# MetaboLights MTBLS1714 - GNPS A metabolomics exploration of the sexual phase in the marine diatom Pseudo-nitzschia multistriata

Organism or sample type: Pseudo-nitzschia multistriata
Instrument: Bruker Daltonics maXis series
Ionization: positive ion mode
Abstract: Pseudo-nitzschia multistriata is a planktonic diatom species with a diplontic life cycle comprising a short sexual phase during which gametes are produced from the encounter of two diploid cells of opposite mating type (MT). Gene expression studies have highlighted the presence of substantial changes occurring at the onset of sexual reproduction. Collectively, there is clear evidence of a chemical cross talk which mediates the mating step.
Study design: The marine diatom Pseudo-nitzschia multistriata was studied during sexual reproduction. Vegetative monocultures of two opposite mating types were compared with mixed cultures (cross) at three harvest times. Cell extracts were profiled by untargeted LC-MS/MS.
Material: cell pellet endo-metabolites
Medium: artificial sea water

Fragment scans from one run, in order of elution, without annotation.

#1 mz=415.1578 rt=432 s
(253.106 4) | (415.157 100)

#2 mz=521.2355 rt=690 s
(521.235 100)

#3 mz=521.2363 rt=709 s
(521.236 100)

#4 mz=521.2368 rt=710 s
(521.237 100)

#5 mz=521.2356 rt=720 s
(195.003 4) | (521.235 100)

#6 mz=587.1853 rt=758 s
(84.960 10) | (98.976 12) | (123.117 5) | (124.991 12) | (162.938 5) | (164.986 5) | (216.124 12) | (246.959 4) | (264.969 12) | (287.133 7) | (357.016 4) | (371.217 5) | (585.339 8) | (587.184 100)

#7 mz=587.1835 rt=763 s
(84.960 11) | (98.975 18) | (110.976 5) | (124.991 13) | (126.969 5) | (162.937 7) | (164.986 5) | (264.970 8) | (287.132 11) | (361.169 5) | (587.183 100)

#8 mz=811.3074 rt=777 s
(409.162 14) | (410.165 3) | (425.136 100) | (426.139 28) | (427.137 9)

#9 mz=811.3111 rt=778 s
(409.162 18) | (410.165 5) | (425.136 100) | (426.139 24) | (427.137 8)

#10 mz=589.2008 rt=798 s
(84.960 7) | (98.975 10) | (124.991 11) | (182.997 5) | (246.959 6) | (264.969 9) | (289.148 16) | (589.199 100)

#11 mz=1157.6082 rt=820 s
(365.104 3) | (511.288 23) | (512.291 7) | (673.341 100) | (674.344 33) | (675.346 8)

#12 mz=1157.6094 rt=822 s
(365.105 3) | (507.258 2) | (511.288 25) | (512.291 7) | (670.333 2) | (670.836 3) | (673.342 100) | (674.345 33) | (675.349 7)

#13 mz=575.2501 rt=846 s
(161.132 5) | (230.995 8) | (241.196 5) | (259.206 23) | (349.235 100) | (350.239 21) | (351.253 19) | (352.259 4) | (509.274 5) | (575.249 9)

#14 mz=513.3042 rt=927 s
(86.097 2) | (125.000 2) | (184.074 13) | (261.222 1) | (513.304 100)

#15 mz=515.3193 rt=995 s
(86.097 12) | (98.985 3) | (125.000 12) | (184.074 100) | (515.320 50)

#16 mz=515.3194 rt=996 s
(86.097 14) | (98.985 3) | (125.000 11) | (184.074 100) | (515.320 66)

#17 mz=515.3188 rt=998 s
(86.097 10) | (98.984 3) | (125.000 10) | (184.074 100) | (515.320 62)

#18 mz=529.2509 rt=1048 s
(124.938 6) | (198.975 97) | (199.979 5) | (216.985 7) | (437.204 9) | (529.252 100)

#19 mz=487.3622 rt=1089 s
(98.985 6) | (155.010 5) | (313.274 54) | (314.277 13) | (487.360 100)

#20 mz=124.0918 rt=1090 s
(83.060 13) | (122.097 100)

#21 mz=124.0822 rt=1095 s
(83.060 19) | (122.097 100)

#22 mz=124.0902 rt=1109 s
(83.061 8) | (122.096 30) | (124.087 100)

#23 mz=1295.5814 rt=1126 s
(659.286 100) | (660.289 36) | (661.292 5) | (977.433 8) | (977.937 7) | (978.437 5) | (1295.583 16)

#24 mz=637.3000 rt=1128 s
(83.049 17) | (91.054 6) | (147.117 14) | (163.015 4) | (175.015 7) | (226.952 5) | (337.023 7) | (393.087 8) | (525.178 19) | (526.182 6) | (581.241 100) | (582.245 28) | (583.247 5) | (637.304 43)

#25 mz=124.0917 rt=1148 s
(83.060 15) | (122.097 100)

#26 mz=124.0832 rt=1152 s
(83.060 7) | (106.065 5) | (122.096 29) | (124.087 100)

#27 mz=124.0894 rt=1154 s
(83.061 5) | (106.065 4) | (122.097 30) | (124.087 100)

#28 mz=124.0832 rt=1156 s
(83.061 7) | (106.066 5) | (122.096 36) | (124.087 100)

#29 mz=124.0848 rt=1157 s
(83.061 9) | (122.097 25) | (124.087 100)

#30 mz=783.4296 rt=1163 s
(184.074 9) | (226.952 5) | (555.224 6) | (783.431 100)

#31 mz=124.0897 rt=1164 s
(83.061 4) | (122.097 29) | (124.087 100)

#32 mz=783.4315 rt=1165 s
(184.074 4) | (329.029 4) | (555.222 5) | (783.430 100)

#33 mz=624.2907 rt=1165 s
(405.207 22) | (429.206 17) | (433.202 16) | (445.201 16) | (447.182 16) | (461.197 63) | (462.200 26) | (476.220 32) | (503.244 16) | (531.240 19) | (559.233 18) | (591.260 89) | (592.263 39) | (624.289 100)

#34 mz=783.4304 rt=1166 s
(184.074 2) | (270.986 3) | (329.027 3) | (555.220 5) | (783.430 100)

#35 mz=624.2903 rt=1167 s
(406.213 18) | (429.207 17) | (433.202 18) | (447.180 21) | (461.198 75) | (462.202 23) | (475.212 21) | (476.219 31) | (503.246 18) | (531.239 26) | (559.232 19) | (591.261 97) | (592.264 49) | (624.290 100)

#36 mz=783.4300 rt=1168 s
(184.073 2) | (270.986 2) | (329.028 5) | (555.221 5) | (556.220 2) | (783.430 100)

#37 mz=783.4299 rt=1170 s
(184.073 2) | (198.965 2) | (228.976 1) | (270.986 2) | (329.027 4) | (555.221 6) | (556.224 1) | (783.430 100)

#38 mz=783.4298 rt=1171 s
(168.954 1) | (182.971 1) | (184.073 2) | (198.965 1) | (228.976 1) | (270.986 3) | (286.981 1) | (329.029 4) | (555.219 5) | (556.224 1) | (783.430 100)

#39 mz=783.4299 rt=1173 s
(168.954 2) | (182.970 1) | (184.074 1) | (198.964 2) | (228.976 1) | (270.986 2) | (273.180 1) | (329.028 4) | (555.222 6) | (556.224 2) | (783.431 100)

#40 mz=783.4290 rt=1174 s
(168.955 1) | (184.074 1) | (198.965 2) | (228.976 1) | (270.986 2) | (329.028 4) | (555.221 6) | (556.222 1) | (783.430 100)

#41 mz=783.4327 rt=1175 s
(168.954 1) | (184.074 1) | (198.964 1) | (228.976 1) | (270.987 2) | (286.981 1) | (288.996 1) | (329.028 4) | (555.222 6) | (556.224 2) | (783.430 100)

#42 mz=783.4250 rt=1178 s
(198.965 2) | (228.976 1) | (270.986 3) | (286.981 2) | (329.028 4) | (555.220 5) | (783.429 100)

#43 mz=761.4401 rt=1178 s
(325.235 11) | (326.238 2) | (535.433 100) | (536.436 35) | (537.439 6) | (551.249 14) | (552.252 4) | (761.447 22)

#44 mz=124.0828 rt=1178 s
(82.066 12) | (83.060 13) | (122.096 100)

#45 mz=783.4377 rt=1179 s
(184.074 1) | (198.965 2) | (228.975 2) | (270.987 2) | (286.980 1) | (329.028 5) | (555.221 6) | (556.225 2) | (783.430 100)

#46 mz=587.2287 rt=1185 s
(425.176 15) | (426.181 5) | (439.193 12) | (440.199 13) | (441.207 7) | (455.221 11) | (587.228 100)

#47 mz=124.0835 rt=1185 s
(82.065 4) | (83.061 8) | (106.065 5) | (122.097 36) | (124.087 100)

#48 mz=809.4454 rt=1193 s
(184.074 5) | (329.027 5) | (809.445 100)

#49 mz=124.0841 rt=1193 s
(83.061 5) | (106.066 4) | (122.097 36) | (124.087 100)

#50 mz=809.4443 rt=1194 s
(184.073 5) | (809.445 100)

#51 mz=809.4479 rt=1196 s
(184.073 4) | (226.951 4) | (270.985 4) | (329.029 7) | (809.446 100)

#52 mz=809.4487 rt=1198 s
(184.074 3) | (198.965 3) | (226.951 3) | (270.987 3) | (329.029 4) | (809.445 100)

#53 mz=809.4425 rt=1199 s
(184.073 3) | (329.029 4) | (555.218 3) | (809.445 100)

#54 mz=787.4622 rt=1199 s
(226.952 6) | (551.250 8) | (561.448 100) | (562.451 32) | (563.455 6) | (577.265 8) | (785.435 11) | (787.461 29)

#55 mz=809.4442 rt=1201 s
(184.073 5) | (226.952 3) | (329.027 4) | (555.221 3) | (581.238 3) | (809.444 100)

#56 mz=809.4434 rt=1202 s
(226.951 3) | (270.986 3) | (329.029 6) | (555.220 4) | (581.236 3) | (583.435 4) | (809.444 100)

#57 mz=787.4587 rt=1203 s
(184.073 4) | (325.236 5) | (351.250 6) | (561.449 100) | (562.452 29) | (563.455 8) | (577.265 9) | (787.460 20)

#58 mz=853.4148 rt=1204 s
(329.028 5) | (783.429 6) | (853.413 100)

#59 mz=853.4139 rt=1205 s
(270.986 3) | (329.028 6) | (575.190 4) | (783.431 3) | (853.414 100)

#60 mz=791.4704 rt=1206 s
(561.449 3) | (563.454 4) | (791.470 100)

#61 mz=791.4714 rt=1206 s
(563.455 4) | (791.470 100)

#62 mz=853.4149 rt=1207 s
(329.028 5) | (575.188 2) | (605.237 3) | (783.429 2) | (853.414 100)

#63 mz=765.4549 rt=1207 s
(211.206 10) | (285.243 18) | (311.258 8) | (489.245 7) | (511.258 11) | (521.458 5) | (765.455 100)

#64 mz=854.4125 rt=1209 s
(329.027 10) | (575.190 11) | (854.418 100)

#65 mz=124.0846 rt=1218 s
(83.060 7) | (106.066 5) | (122.097 39) | (124.087 100)

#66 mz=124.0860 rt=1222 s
(83.060 5) | (106.065 5) | (122.097 40) | (124.087 100)

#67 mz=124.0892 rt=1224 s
(83.061 5) | (106.066 3) | (122.097 37) | (124.087 100)

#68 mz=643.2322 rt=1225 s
(403.193 5) | (413.176 4) | (427.191 4) | (431.187 4) | (495.158 9) | (508.164 5) | (523.190 6) | (565.201 6) | (593.196 10) | (625.221 64) | (626.225 27) | (627.220 21) | (628.222 7) | (643.232 100)

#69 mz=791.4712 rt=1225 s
(91.054 3) | (489.246 8) | (543.293 2) | (791.471 100)

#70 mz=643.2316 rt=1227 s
(403.193 6) | (404.199 5) | (431.186 5) | (473.198 6) | (495.157 9) | (508.164 6) | (523.189 8) | (565.199 5) | (593.196 10) | (625.222 76) | (626.224 27) | (627.220 22) | (628.222 6) | (643.231 100)

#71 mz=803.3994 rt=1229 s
(184.074 3) | (329.029 4) | (575.189 4) | (803.399 100)

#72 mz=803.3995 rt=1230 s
(184.073 3) | (270.988 2) | (329.028 6) | (555.221 3) | (575.189 4) | (803.399 100)

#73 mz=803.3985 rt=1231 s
(184.073 3) | (270.986 2) | (329.028 2) | (555.222 3) | (575.189 4) | (803.398 100)

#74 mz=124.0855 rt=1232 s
(82.065 4) | (83.061 5) | (106.066 4) | (122.097 34) | (124.087 100)

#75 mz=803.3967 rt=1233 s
(184.074 3) | (198.965 1) | (270.986 2) | (329.027 4) | (555.220 3) | (575.187 3) | (803.397 100)

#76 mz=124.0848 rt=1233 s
(79.055 3) | (82.065 4) | (83.060 5) | (122.097 32) | (124.087 100)

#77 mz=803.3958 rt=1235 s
(226.952 3) | (329.028 4) | (555.219 3) | (575.190 3) | (803.398 100)

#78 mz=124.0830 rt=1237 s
(82.065 7) | (83.060 16) | (122.096 100)

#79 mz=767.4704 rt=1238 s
(90.977 5) | (226.952 15) | (362.927 4) | (430.914 3) | (489.245 5) | (767.470 100)

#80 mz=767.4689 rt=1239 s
(90.977 3) | (91.055 2) | (226.951 7) | (489.244 6) | (490.249 1) | (519.293 2) | (767.469 100)

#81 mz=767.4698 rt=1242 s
(73.028 2) | (90.977 2) | (91.054 2) | (97.028 2) | (226.952 4) | (362.928 1) | (489.245 6) | (490.248 1) | (519.291 2) | (767.469 100)

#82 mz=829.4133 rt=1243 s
(329.028 5) | (829.414 100)

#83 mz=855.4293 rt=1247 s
(329.027 6) | (577.207 3) | (855.429 100)

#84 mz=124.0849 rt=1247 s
(82.065 4) | (83.060 8) | (106.066 3) | (122.097 32) | (124.087 100)

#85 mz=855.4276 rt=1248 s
(270.985 3) | (329.027 4) | (577.206 5) | (855.428 100)

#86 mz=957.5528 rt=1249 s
(957.554 100)

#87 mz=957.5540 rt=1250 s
(85.029 2) | (97.029 3) | (655.331 3) | (957.554 100)

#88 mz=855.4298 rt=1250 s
(329.029 5) | (577.207 4) | (855.430 100)

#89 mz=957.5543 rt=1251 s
(97.028 2) | (655.330 2) | (957.554 100)

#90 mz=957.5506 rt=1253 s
(226.952 4) | (957.554 100)

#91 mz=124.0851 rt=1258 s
(82.065 3) | (83.061 6) | (106.065 3) | (122.096 32) | (124.087 100)
